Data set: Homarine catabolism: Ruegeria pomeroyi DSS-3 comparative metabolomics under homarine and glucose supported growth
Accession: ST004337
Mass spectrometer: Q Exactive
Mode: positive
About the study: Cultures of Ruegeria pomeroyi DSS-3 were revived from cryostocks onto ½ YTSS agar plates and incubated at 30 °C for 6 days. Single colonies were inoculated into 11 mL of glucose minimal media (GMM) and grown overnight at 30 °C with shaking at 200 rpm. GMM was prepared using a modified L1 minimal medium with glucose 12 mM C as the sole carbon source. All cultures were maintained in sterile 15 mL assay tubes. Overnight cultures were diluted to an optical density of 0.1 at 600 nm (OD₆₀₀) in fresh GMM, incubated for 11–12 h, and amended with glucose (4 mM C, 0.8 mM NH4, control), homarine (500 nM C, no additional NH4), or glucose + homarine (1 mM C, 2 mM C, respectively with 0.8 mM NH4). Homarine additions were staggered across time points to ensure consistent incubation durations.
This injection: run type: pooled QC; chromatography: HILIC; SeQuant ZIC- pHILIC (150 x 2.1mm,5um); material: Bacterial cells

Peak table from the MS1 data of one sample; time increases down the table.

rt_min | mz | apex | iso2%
6.93 | 213.123 | 1.7e4 | -
6.93 | 164.007 | 1.5e4 | -
6.95 | 116.071 | 6.7e4 | -
6.95 | 234.149 | 2.3e4 | -
6.97 | 172.170 | 2.9e4 | -
6.97 | 133.064 | 2.3e4 | -
6.97 | 184.058 | 1.8e4 | -
6.97 | 142.117 | 1.7e4 | -
6.97 | 99.067 | 1.7e4 | -
6.98 | 130.050 | 8.6e4 | -
6.98 | 148.039 | 1.5e4 | -
7.00 | 145.050 | 3.7e4 | -
7.00 | 139.050 | 3.0e4 | -
7.00 | 153.091 | 1.5e4 | -
7.01 | 84.045 | 5.7e4 | -
7.01 | 120.066 | 2.9e4 | -
7.01 | 245.079 | 1.6e4 | -
7.01 | 237.196 | 1.6e4 | -
7.03 | 147.984 | 1.9e4 | -
7.05 | 330.264 | 2.1e4 | -
7.05 | 80.949 | 2.0e4 | -
7.05 | 218.937 | 1.9e4 | -
7.05 | 235.913 | 1.8e4 | -
7.06 | 120.081 | 2.6e4 | -
7.08 | 120.078 | 4.0e4 | -
7.08 | 195.110 | 2.6e4 | -
7.09 | 189.073 | 2.3e4 | -
7.11 | 152.101 | 1.2e5 | -
7.11 | 69.045 | 3.0e4 | -
7.11 | 115.095 | 2.5e4 | -
7.11 | 67.030 | 2.3e4 | -
7.11 | 109.102 | 2.3e4 | -
7.11 | 180.044 | 2.3e4 | -
7.11 | 173.129 | 2.1e4 | -
7.11 | 399.891 | 1.8e4 | -
7.11 | 150.092 | 1.7e4 | -
7.11 | 94.053 | 1.6e4 | -
7.11 | 174.185 | 1.5e4 | -
7.12 | 131.163 | 1.7e4 | -
7.12 | 352.259 | 1.6e4 | -
